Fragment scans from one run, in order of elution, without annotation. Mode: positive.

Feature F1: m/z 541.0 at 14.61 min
mz,intensity
87.1,5
89.1,93
90.2,5
133.2,92
134.2,5
173.5,19
177.3,22
221.4,5
239.4,4
283.5,5
327.5,100
327.5,5
328.5,19
523.9,7
541.0,13
541.1,5

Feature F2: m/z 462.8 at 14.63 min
mz,intensity
83.2,5
173.5,9
189.3,6
215.3,100
216.3,10
245.4,25

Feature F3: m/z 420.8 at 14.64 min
mz,intensity
71.2,5
89.1,5
133.2,5
143.2,7
171.3,25
173.5,12
173.5,5
185.3,100
186.3,12
239.4,5
269.5,5
297.6,5
389.7,7

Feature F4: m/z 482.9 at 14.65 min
mz,intensity
89.1,67
130.2,7
133.2,49
177.3,16
195.3,5
283.5,100
284.5,15
465.8,5
482.9,6

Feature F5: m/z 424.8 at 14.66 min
mz,intensity
89.1,56
133.2,49
151.2,5
173.5,8
177.3,9
195.3,10
239.4,100
240.4,11
343.5,74
407.7,10

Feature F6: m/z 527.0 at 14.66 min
mz,intensity
89.1,61
130.2,6
133.2,62
134.2,4
173.5,6
177.3,14
239.4,5
283.5,5
327.5,100
328.5,22
509.9,6
527.0,16

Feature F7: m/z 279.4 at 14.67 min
mz,intensity
146.9,1
201.2,11
219.3,35
279.4,100
279.5,2

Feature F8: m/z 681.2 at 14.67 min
mz,intensity
173.5,13
173.5,16
383.5,7
439.6,29
440.6,9
495.8,100
496.8,32
551.9,60
552.9,30
608.0,60
609.0,33
664.1,74
665.1,49

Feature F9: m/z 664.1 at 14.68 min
mz,intensity
173.5,7
173.5,11
227.4,5
327.4,6
383.5,8
439.6,42
440.6,9
495.8,100
496.8,38
551.9,64
552.9,29
608.0,58
609.0,31
664.1,52

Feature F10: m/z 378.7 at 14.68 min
mz,intensity
69.1,7
71.2,18
81.2,5
83.2,5
85.2,18
89.1,100
97.2,8
107.2,7
120.1,5
130.2,15
133.2,24
151.2,83
152.3,5
173.5,16
173.5,7
195.3,6
361.7,38
362.7,6

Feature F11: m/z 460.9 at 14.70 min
mz,intensity
79.4,6
96.3,5
111.7,5
117.7,5
123.2,9
133.8,5
173.5,12
173.5,23
191.4,6
203.3,12
213.4,100
214.4,10
221.7,6
227.4,10
246.7,5
305.5,6
336.7,9
361.2,6

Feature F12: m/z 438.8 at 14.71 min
mz,intensity
89.1,48
130.2,5
133.2,46
151.2,4
173.5,5
177.3,6
195.3,4
239.4,100
240.4,8
357.5,4
421.8,5
438.8,15

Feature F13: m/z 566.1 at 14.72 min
mz,intensity
173.5,7
281.6,36
282.6,98
283.6,21
299.6,40
300.6,8
309.6,37
310.6,100
311.6,24
327.7,36
328.7,10
566.0,5
566.1,77

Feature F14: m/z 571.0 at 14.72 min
mz,intensity
89.1,78
130.2,8
133.2,73
134.2,6
173.5,9
177.3,19
221.4,6
283.5,5
312.6,5
327.5,5
371.6,100
372.6,22
571.0,29

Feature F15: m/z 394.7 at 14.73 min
mz,intensity
89.1,47
133.2,25
151.2,5
173.5,5
177.3,7
195.3,100
196.3,8
377.7,4

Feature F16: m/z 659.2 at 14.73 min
mz,intensity
89.1,96
95.2,7
133.2,100
146.9,7
167.8,5
173.5,6
173.5,35
173.6,5
177.3,35
192.4,6
215.1,5
229.9,5
242.2,7
270.4,7
459.7,77
460.7,15
497.8,6
659.2,40

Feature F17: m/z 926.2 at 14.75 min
mz,intensity
123.1,6
154.6,8
160.5,7
167.0,8
173.5,100
173.5,25
225.3,8
255.2,8
261.0,7
275.4,9
285.3,14
299.4,19
355.4,35
356.4,12
357.4,14
359.4,13
429.5,13
709.6,9

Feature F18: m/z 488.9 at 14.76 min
mz,intensity
83.2,16
121.2,14
135.3,23
149.3,22
153.3,17
163.3,20
167.3,24
173.5,45
181.3,18
203.3,32
231.4,54
245.4,100
259.4,99
260.5,16
273.5,59
287.5,49
457.8,38
458.8,19

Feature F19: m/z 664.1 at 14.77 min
mz,intensity
173.5,7
173.5,4
383.5,9
384.5,9
439.6,23
440.6,38
441.6,7
495.8,38
496.8,100
497.8,19
551.9,12
552.9,65
553.9,14
608.0,7
609.0,68
610.0,15

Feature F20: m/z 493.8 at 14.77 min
mz,intensity
76.8,2
89.1,2
116.2,2
127.9,2
146.8,3
146.9,3
146.9,2
160.7,2
173.5,3
173.5,3
194.1,2
198.5,2
199.5,2
343.5,6
458.9,3
491.1,2
493.8,100
493.9,12

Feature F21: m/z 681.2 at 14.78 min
mz,intensity
383.5,8
439.6,31
440.6,8
495.8,100
496.8,36
551.9,60
552.9,28
608.0,58
609.0,29
664.1,91
665.1,55

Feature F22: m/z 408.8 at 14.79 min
mz,intensity
89.1,45
107.2,5
133.2,28
151.2,4
173.5,6
177.3,6
195.3,100
196.3,10
391.7,6

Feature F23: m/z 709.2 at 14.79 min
mz,intensity
173.5,24
383.5,7
439.6,34
440.6,10
495.8,100
496.8,35
551.9,53
552.9,30
608.0,47
609.0,30
664.1,78
665.1,56
709.2,12

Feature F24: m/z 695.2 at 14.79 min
mz,intensity
115.2,10
117.2,24
173.5,29
173.5,10
175.3,21
233.4,8
309.6,26
311.6,23
439.6,23
495.8,87
496.8,26
551.9,60
552.9,26
608.0,63
609.0,32
664.1,100
665.1,65
695.3,15

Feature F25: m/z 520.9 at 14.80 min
mz,intensity
89.1,7
97.2,5
104.1,4
133.2,5
136.1,4
146.8,8
146.9,10
173.5,8
183.1,5
229.4,100
230.0,4
230.4,15
300.5,4
303.5,14
343.5,9
344.5,6
520.9,6
520.9,7

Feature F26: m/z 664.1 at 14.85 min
mz,intensity
383.5,16
439.6,48
440.6,13
495.8,100
496.8,34
551.9,57
552.9,22
608.0,44
609.0,22
664.1,31

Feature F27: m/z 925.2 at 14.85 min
mz,intensity
173.5,94
223.3,17
225.3,22
281.3,16
285.3,44
299.4,41
300.4,25
355.4,100
356.4,54
357.4,29
359.4,47
360.4,21
371.5,36
372.5,27
373.5,19
429.5,34
430.5,28
431.5,20

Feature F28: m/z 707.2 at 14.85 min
mz,intensity
146.8,4
173.5,7
383.5,11
439.6,34
440.6,16
441.6,5
495.8,100
496.8,52
497.8,16
551.9,69
552.9,41
553.9,12
608.0,59
609.0,40
610.0,10
664.1,70
665.1,44
666.1,13

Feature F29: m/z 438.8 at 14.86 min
mz,intensity
89.1,57
90.2,9
95.2,5
130.2,5
133.2,40
134.2,12
151.2,6
173.5,10
177.3,7
195.3,8
239.4,100
240.4,69
241.4,10
283.5,8
357.5,13
398.6,9
422.8,8
423.8,13

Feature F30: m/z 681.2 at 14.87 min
mz,intensity
383.5,7
439.6,35
440.6,10
495.8,100
496.8,36
551.9,64
552.9,28
608.0,55
609.0,28
664.1,68
665.1,44

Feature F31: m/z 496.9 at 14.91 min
mz,intensity
89.1,55
130.2,5
133.2,47
173.5,13
177.3,14
283.5,100
284.5,14
479.9,5

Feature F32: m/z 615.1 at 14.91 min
mz,intensity
87.1,4
89.1,100
90.2,4
130.2,4
133.2,79
134.2,4
173.5,4
173.5,23
177.3,28
343.5,5
371.6,6
415.7,80
416.7,16
615.1,40

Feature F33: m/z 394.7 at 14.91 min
mz,intensity
89.1,43
133.2,27
151.2,5
177.3,5
195.3,100
196.3,9

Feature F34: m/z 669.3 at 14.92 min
mz,intensity
173.5,19
283.5,100
284.5,17
311.6,87
312.6,21
669.3,84

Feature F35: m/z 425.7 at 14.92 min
mz,intensity
89.1,32
101.2,9
133.2,18
134.2,4
173.5,6
173.5,5
239.4,27
240.4,11
283.5,5
343.5,100
344.5,35
385.6,4
409.7,4
425.7,62

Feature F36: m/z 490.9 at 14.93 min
mz,intensity
89.1,10
140.3,4
173.5,12
199.4,7
229.4,4
271.5,5
273.5,5
285.5,22
286.5,5
299.5,100
300.5,19
301.2,4
329.6,28

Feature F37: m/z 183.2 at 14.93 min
mz,intensity
57.0,15
60.0,28
61.2,7
91.0,8
95.2,6
95.8,6
98.1,7
101.1,27
113.6,7
114.1,43
119.1,100
132.1,13
142.1,7
142.1,79
155.1,11
173.5,14
173.5,26
175.2,7

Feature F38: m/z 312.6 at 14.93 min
mz,intensity
86.5,6
99.7,5
125.4,6
146.8,7
146.9,6
151.0,6
153.7,6
159.9,6
161.5,5
172.6,5
173.5,10
196.3,7
202.9,5
256.5,100
257.5,6
282.0,5
312.6,44
312.7,28

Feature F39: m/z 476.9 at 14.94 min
mz,intensity
125.2,6
173.5,6
229.4,100
230.4,10
259.4,21

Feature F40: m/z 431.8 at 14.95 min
mz,intensity
105.1,8
147.2,13
148.2,100
149.2,5
165.3,41
173.5,7
309.6,27
310.6,9
431.8,29

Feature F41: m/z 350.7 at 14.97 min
mz,intensity
61.0,5
71.8,5
76.5,5
89.1,77
108.4,5
133.2,14
151.2,100
172.3,5
173.5,13
183.2,5
209.3,5
326.1,6

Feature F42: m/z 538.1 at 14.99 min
mz,intensity
281.6,32
282.6,100
283.6,20
299.6,34
300.6,8
538.1,34

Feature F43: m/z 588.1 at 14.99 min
mz,intensity
76.9,2
78.5,2
85.2,2
88.0,2
88.1,2
121.2,2
126.1,2
160.1,2
166.8,2
173.5,18
230.8,2
283.5,6
333.5,2
397.8,2
482.6,2
493.9,3
534.4,2
588.1,100

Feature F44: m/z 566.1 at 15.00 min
mz,intensity
173.5,7
281.6,35
282.6,100
283.6,22
299.6,34
300.6,8
309.6,33
310.6,97
311.6,24
327.7,31
328.7,9
566.1,74

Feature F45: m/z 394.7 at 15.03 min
mz,intensity
89.1,44
130.2,5
133.2,26
151.2,4
173.5,10
177.3,7
195.3,100
196.3,7

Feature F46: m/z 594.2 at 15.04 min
mz,intensity
173.5,6
173.5,9
282.6,5
309.6,27
310.6,100
311.6,21
327.7,30
328.7,8
338.7,4
594.2,43

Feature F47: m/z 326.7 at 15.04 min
mz,intensity
71.1,5
82.4,4
83.4,4
107.5,4
118.1,4
130.4,4
167.1,4
173.5,18
176.1,5
177.2,4
180.0,4
186.4,5
211.8,4
256.5,6
306.4,4
316.9,5
326.7,48
326.7,100

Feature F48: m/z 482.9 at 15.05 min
mz,intensity
89.1,61
130.2,6
133.2,46
134.2,5
173.5,8
177.3,17
195.3,4
239.4,5
283.5,100
284.5,16
482.9,5

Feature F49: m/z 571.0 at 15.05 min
mz,intensity
87.1,5
89.1,88
133.2,91
134.2,8
173.5,20
177.3,27
283.5,6
327.5,4
371.6,100
372.6,22
571.0,31

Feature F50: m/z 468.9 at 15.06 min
mz,intensity
89.1,72
133.2,50
173.5,4
177.3,17
195.3,4
239.4,12
283.5,100
284.5,14
451.8,5
468.9,4

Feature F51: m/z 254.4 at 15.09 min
mz,intensity
91.1,6
173.5,10
198.3,100
254.4,52

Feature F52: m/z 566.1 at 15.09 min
mz,intensity
281.6,32
282.6,100
283.6,19
299.6,33
300.6,8
309.6,32
310.6,97
311.6,23
327.7,33
328.7,8
566.1,56

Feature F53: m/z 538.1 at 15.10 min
mz,intensity
281.6,36
282.6,100
283.6,20
299.6,32
300.6,8
538.1,32

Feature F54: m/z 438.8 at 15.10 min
mz,intensity
89.1,48
133.2,42
151.2,4
177.3,7
195.3,4
239.4,100
240.4,10
357.5,15
421.8,4

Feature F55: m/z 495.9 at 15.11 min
mz,intensity
89.1,47
133.2,41
173.5,8
177.3,15
239.4,5
283.5,100
303.6,7
363.6,12
385.7,5
445.8,6
477.8,5
479.9,8
495.9,7

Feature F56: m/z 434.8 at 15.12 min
mz,intensity
133.2,5
157.3,4
171.3,16
173.5,14
173.5,8
185.3,25
199.4,100
200.4,8

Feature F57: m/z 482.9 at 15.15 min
mz,intensity
89.1,59
130.2,6
133.2,45
173.5,7
177.3,12
195.3,4
239.4,5
283.5,100
284.5,14
465.8,6
482.9,5

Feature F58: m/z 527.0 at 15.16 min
mz,intensity
89.1,68
133.2,70
134.2,5
173.5,5
177.3,19
221.4,6
239.4,4
283.5,4
327.5,100
328.5,21
509.9,5
527.0,15

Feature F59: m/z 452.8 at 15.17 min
mz,intensity
89.1,61
101.2,8
133.2,55
134.2,12
146.8,6
146.8,11
146.9,7
151.2,9
157.8,6
173.5,10
239.4,100
240.4,52
241.5,6
283.5,10
326.1,6
371.5,13
371.7,6
436.8,8

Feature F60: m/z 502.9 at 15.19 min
mz,intensity
81.2,12
97.2,12
121.2,12
149.3,22
163.3,17
167.3,15
173.5,47
217.4,16
245.4,100
246.4,13
259.4,67
273.5,44
287.5,37
288.5,13
301.5,13
471.8,23
485.9,14
486.9,14

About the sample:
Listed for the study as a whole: Synechococcus, environmental samples
Mass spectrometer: Orbitrap ID-X
Study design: Interlaboratory comparison of LC-MS analysis of marine dissolved organic matter and algal extracts. Samples include algal extracts (A), a mixture (M), and dilutions/mixtures thereof, with blanks and QC mixes measured in triplicate in positive mode.
Method: Orbitrap ID-X, positive mode, MS2
Extract: PPL solid-phase extraction
Material: marine dissolved organic matter
Data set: DOM Interlab-LCMS 2021 - lab13
Keywords: DOM, Interlab study
Accession: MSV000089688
